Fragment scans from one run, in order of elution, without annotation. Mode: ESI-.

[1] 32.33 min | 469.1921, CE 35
mz <- c(138.8517, 157.0373, 160.9855, 172.9499, 174.9677, 184.9362, 193.0007, 237.0436, 238.1969, 284.8747, 288.3323, 293.2247, 333.2353, 337.1800, 341.2509, 351.4095, 354.4375, 379.0840, 389.6837, 407.1217, 409.0523, 423.1992, 425.1186, 427.8039, 430.8601, 433.2574, 446.8422, 451.4062)
intensity <- c(3, 5, 6, 2, 4, 8, 8, 4, 3, 11, 3, 29, 4, 9, 4, 9, 3, 2, 5, 3, 19, 100, 14, 3, 4, 6, 2, 41)

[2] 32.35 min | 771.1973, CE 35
mz <- c(271.0801, 433.3009, 591.2106, 595.3659, 609.2454, 633.1705, 651.2086, 681.4041, 753.2922)
intensity <- c(5, 6, 34, 1, 100, 2, 7, 1, 1)

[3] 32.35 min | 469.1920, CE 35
mz <- c(137.1378, 140.8472, 153.9668, 156.9787, 158.9284, 161.0218, 175.1106, 185.1688, 193.0238, 243.0938, 293.3034, 305.0825, 308.3257, 334.2426, 337.2234, 351.4045, 363.3059, 369.0477, 387.0611, 406.9842, 409.1510, 410.4017, 423.3295, 425.1358, 431.2859, 433.3742, 435.7856, 451.3045)
intensity <- c(2, 4, 3, 11, 4, 7, 17, 6, 8, 6, 36, 5, 2, 2, 16, 3, 3, 4, 4, 5, 32, 7, 100, 36, 11, 4, 3, 45)

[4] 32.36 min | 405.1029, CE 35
mz <- c(163.1918, 167.9296, 199.0927, 220.8480, 235.2132, 241.0796, 242.1568, 243.2763, 247.2319, 269.9597, 276.1951, 285.1468, 293.2754, 317.0108, 319.1517, 323.3096, 324.8902, 333.2893, 343.2253, 346.9872, 357.2633, 359.1711, 361.2402, 372.3713, 375.2997, 385.2489, 387.2019, 390.2745)
intensity <- c(4, 3, 4, 6, 5, 100, 3, 6, 3, 4, 11, 6, 3, 6, 4, 7, 4, 5, 4, 3, 4, 44, 3, 8, 16, 3, 35, 3)

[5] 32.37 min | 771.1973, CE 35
mz <- c(271.0446, 272.2154, 433.2986, 434.2685, 591.2073, 592.2320, 609.2033, 610.2272, 651.2975, 652.2922, 674.1512, 694.2123, 728.4504, 754.3895)
intensity <- c(3, 2, 5, 5, 16, 38, 38, 100, 3, 9, 1, 1, 1, 3)

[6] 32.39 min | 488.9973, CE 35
mz <- c(243.1357, 325.0590, 407.1317)
intensity <- c(2, 3, 100)

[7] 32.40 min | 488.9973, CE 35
mz <- c(243.0585, 308.2580, 324.9915, 326.0909, 407.1362, 408.1327)
intensity <- c(2, 2, 4, 1, 77, 100)

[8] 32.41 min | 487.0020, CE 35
mz <- c(243.0592, 272.1462, 322.9774, 381.3689, 403.2412, 405.1093, 407.1828, 423.3163, 441.1952, 442.1360, 443.2572, 451.4189, 468.1045)
intensity <- c(1, 2, 6, 1, 1, 97, 100, 5, 2, 3, 2, 3, 2)

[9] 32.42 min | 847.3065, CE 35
mz <- c(242.8631, 322.8509, 358.9407, 383.3775, 415.6837, 423.2881, 493.0277, 550.2217, 555.3151, 639.0803, 672.3054, 697.3226, 703.3721, 714.3627, 715.5380, 800.7849, 803.6192, 811.3967, 828.4997, 829.3351)
intensity <- c(13, 24, 9, 9, 4, 100, 13, 8, 13, 11, 17, 16, 12, 15, 5, 5, 9, 10, 8, 62)

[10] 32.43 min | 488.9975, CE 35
mz <- c(243.1080, 325.0649, 407.1388)
intensity <- c(2, 3, 100)

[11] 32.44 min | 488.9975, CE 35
mz <- c(242.9774, 308.1979, 324.9486, 326.0749, 407.1344, 408.1334)
intensity <- c(2, 1, 5, 1, 100, 57)

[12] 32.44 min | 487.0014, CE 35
mz <- c(241.1027, 255.0096, 278.1085, 279.3018, 323.0944, 398.3137, 403.3016, 405.1784, 407.1295, 414.3808, 423.2343, 424.3716, 440.1937, 441.3009, 442.2549, 443.2722, 451.3247, 464.3784, 468.5031, 469.4251)
intensity <- c(1, 1, 3, 1, 4, 1, 1, 98, 100, 1, 4, 2, 2, 2, 5, 3, 2, 1, 3, 4)

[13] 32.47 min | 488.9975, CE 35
mz <- c(243.0689, 325.0753, 407.1048)
intensity <- c(1, 3, 100)

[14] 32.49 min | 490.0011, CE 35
mz <- c(308.1202, 324.8665, 326.1377, 407.2634, 408.1614, 444.2707, 445.1830, 446.2691, 471.2568, 472.3527, 481.2949)
intensity <- c(2, 4, 1, 61, 100, 1, 3, 2, 2, 2, 1)

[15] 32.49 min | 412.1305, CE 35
mz <- c(117.9716, 131.0279, 143.9640, 145.0935, 161.0736, 169.1313, 247.1477, 249.0302, 279.1871, 280.2770, 292.9912, 299.2610, 311.0226, 325.2473, 330.0809, 342.2783, 343.9821, 350.2584, 353.2260, 364.2878, 364.9965, 366.2108, 367.3223, 368.9380, 375.3124, 380.1339, 389.8051, 394.4546)
intensity <- c(39, 3, 100, 21, 14, 2, 14, 2, 31, 3, 5, 3, 3, 8, 2, 18, 2, 5, 6, 2, 3, 6, 2, 9, 26, 2, 2, 7)

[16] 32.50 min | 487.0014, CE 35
mz <- c(241.0334, 242.9512, 279.3474, 287.0668, 305.0853, 323.0424, 357.2803, 362.8538, 391.3532, 401.2799, 405.2432, 407.2241, 423.2856, 441.9746, 443.2817, 446.7173, 451.2496, 468.2426, 468.9922)
intensity <- c(3, 2, 1, 3, 1, 8, 1, 1, 1, 1, 100, 88, 4, 8, 8, 2, 2, 1, 4)

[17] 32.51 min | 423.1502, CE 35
mz <- c(130.9930, 133.0915, 156.9122, 161.0384, 172.9936, 175.0164, 179.0189, 191.0703, 192.8528, 215.0467, 218.9403, 235.2878, 243.0468, 259.2504, 305.1438, 317.1859, 319.2619, 333.0136, 336.9690, 345.1589, 347.3380, 361.1417, 363.2346, 376.9842, 379.1581, 387.3042, 388.2106, 405.3335)
intensity <- c(13, 2, 22, 5, 35, 50, 8, 11, 16, 18, 2, 3, 5, 2, 17, 2, 2, 3, 4, 5, 5, 7, 70, 7, 9, 9, 2, 100)

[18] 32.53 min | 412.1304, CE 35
mz <- c(117.9550, 119.1178, 143.0417, 143.9963, 145.0550, 148.8903, 157.0603, 159.9643, 160.9772, 162.1071, 168.0450, 178.0526, 247.1074, 279.1638, 280.1660, 294.1141, 306.1396, 308.3049, 341.2528, 346.2471, 351.1676, 354.1656, 362.6904, 366.3038, 368.3087, 368.9450, 375.2328, 376.1322)
intensity <- c(50, 15, 4, 100, 27, 5, 5, 11, 6, 7, 6, 4, 2, 39, 9, 2, 3, 16, 4, 4, 3, 6, 2, 3, 6, 3, 43, 10)

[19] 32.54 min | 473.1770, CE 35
mz <- c(172.9147, 253.1307, 265.2397, 307.0904, 355.2452, 367.0193, 377.3645, 387.1411, 401.3261, 404.3080, 405.0524, 411.2986, 412.9255, 427.0408, 427.7220, 428.5147, 429.2838, 431.2360, 437.3542, 438.2435, 454.4580, 455.1263, 464.3872)
intensity <- c(1, 3, 11, 1, 3, 4, 1, 1, 1, 1, 3, 1, 4, 100, 1, 2, 2, 3, 3, 1, 3, 6, 1)

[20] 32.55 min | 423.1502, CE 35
mz <- c(129.0600, 131.0273, 142.9680, 144.9336, 149.0076, 157.0198, 161.0466, 173.0263, 175.0326, 178.0597, 178.9185, 190.9454, 192.9825, 214.8601, 224.9851, 235.0685, 243.1038, 259.0301, 260.1935, 261.7049, 305.1788, 361.2395, 363.2123, 377.4644, 379.1972, 387.3217, 405.2650)
intensity <- c(6, 5, 2, 2, 6, 15, 3, 21, 55, 2, 4, 6, 2, 5, 2, 2, 3, 1, 2, 3, 15, 19, 76, 5, 3, 6, 100)

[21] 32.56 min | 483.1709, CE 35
mz <- c(159.0498, 160.8210, 183.1572, 201.0818, 230.1059, 231.0466, 261.2070, 303.1834, 321.1277, 339.2988, 341.3043, 351.2637, 437.2260, 439.2628, 465.1947)
intensity <- c(44, 1, 2, 3, 2, 7, 23, 2, 100, 2, 3, 2, 2, 3, 3)

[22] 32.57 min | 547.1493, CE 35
mz <- c(253.2618, 325.1061, 325.7518, 367.0519, 385.2262, 399.0934, 401.1681, 413.0955, 426.2065, 431.1794, 449.2831, 465.4243, 487.2294, 501.1850, 503.2697, 509.5447, 511.4454, 528.4772, 529.3679, 531.7144)
intensity <- c(2, 7, 1, 1, 100, 2, 3, 1, 1, 2, 2, 2, 3, 3, 5, 1, 2, 1, 3, 2)

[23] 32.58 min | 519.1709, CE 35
mz <- c(146.9397, 159.0248, 161.0096, 164.9865, 167.0563, 177.1026, 178.9189, 188.9124, 193.0898, 195.1305, 203.1748, 221.0651, 235.0113, 249.0652, 262.8355, 323.1090, 337.0457, 355.1276, 357.1001, 369.1444, 390.4498, 399.2731, 431.4196, 437.2034, 473.2215, 475.3227, 489.2879, 501.2406)
intensity <- c(2, 3, 4, 3, 2, 17, 25, 2, 6, 16, 4, 21, 2, 3, 15, 5, 8, 2, 9, 2, 4, 4, 2, 100, 7, 3, 4, 53)

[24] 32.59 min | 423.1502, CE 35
mz <- c(128.9612, 130.8314, 142.9466, 156.9932, 161.0356, 173.0738, 174.9961, 178.9996, 190.9486, 193.0422, 215.0395, 218.9987, 229.0346, 235.1694, 242.9671, 261.1429, 270.9087, 276.9022, 287.0879, 305.2479, 335.2710, 355.0012, 361.1624, 363.1605, 377.2954, 387.2487, 405.2025, 406.0984)
intensity <- c(4, 18, 4, 18, 4, 33, 32, 5, 8, 9, 15, 4, 3, 3, 5, 3, 3, 2, 6, 13, 9, 5, 21, 100, 4, 7, 90, 2)

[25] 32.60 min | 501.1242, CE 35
mz <- c(162.9902, 175.0186, 177.0026, 223.0787, 325.1070, 337.1346, 338.0953, 339.1858, 357.2151, 411.3511, 439.2376, 454.3092, 455.2665, 457.2810, 482.4368, 483.3209)
intensity <- c(100, 3, 1, 1, 11, 19, 3, 2, 3, 1, 4, 7, 8, 3, 1, 15)

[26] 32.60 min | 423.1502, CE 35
mz <- c(131.0314, 143.0125, 148.8655, 156.9684, 157.9764, 160.8773, 173.0080, 174.2122, 174.9409, 176.0184, 179.1021, 191.0455, 193.0123, 214.9773, 235.0242, 305.2109, 306.2797, 335.0635, 347.2648, 350.1503, 361.2524, 362.3393, 363.2102, 364.3008, 387.0962, 388.4048, 405.2244, 406.2387)
intensity <- c(10, 5, 3, 31, 2, 7, 36, 6, 46, 6, 7, 4, 6, 8, 3, 10, 4, 5, 2, 2, 16, 7, 68, 22, 7, 3, 100, 31)

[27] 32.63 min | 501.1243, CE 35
mz <- c(162.9979, 174.9968, 223.0050, 308.2364, 325.2443, 337.2000, 338.3433, 339.1861, 355.1573, 368.3134, 411.0110, 421.5047, 439.2908, 441.2179, 454.2993, 455.3025, 457.3409, 468.1143, 469.1407, 483.2596)
intensity <- c(100, 4, 2, 1, 11, 16, 5, 7, 3, 1, 2, 1, 5, 2, 9, 7, 3, 1, 1, 9)

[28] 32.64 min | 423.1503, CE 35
mz <- c(128.9280, 131.0200, 143.0950, 144.9960, 149.0045, 156.8896, 158.0771, 160.9856, 173.0975, 174.9796, 178.9141, 191.0027, 193.0214, 214.9472, 215.9478, 235.0103, 287.0474, 305.1762, 306.3748, 335.1825, 337.2277, 361.2280, 363.0991, 364.2559, 379.3163, 387.2571, 405.1931, 406.3003)
intensity <- c(5, 4, 7, 2, 4, 19, 3, 4, 23, 48, 4, 6, 10, 12, 2, 3, 2, 7, 4, 3, 5, 15, 56, 13, 2, 6, 100, 23)

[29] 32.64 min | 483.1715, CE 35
mz <- c(159.0623, 161.0631, 183.1120, 201.0638, 231.0492, 261.1563, 303.1780, 321.1009, 339.1518, 341.1854, 423.1243, 437.1656, 439.1946)
intensity <- c(48, 2, 4, 3, 8, 32, 2, 100, 1, 3, 1, 5, 4)

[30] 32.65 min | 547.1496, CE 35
mz <- c(323.3265, 325.1511, 385.2151, 423.2258, 459.3220, 501.3260, 528.3025, 529.1993)
intensity <- c(1, 4, 100, 1, 2, 3, 1, 1)

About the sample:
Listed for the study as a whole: Petroselinum crispum, blank sample
Acquired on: LTQ-FT (Thermo Fisher Scientific)
This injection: treatment: cultivation shelf grown, 34S labeled; organism: Petroselinum crispum; cultivar: Paramount
Title: LC-MS analysis of parsley
Repository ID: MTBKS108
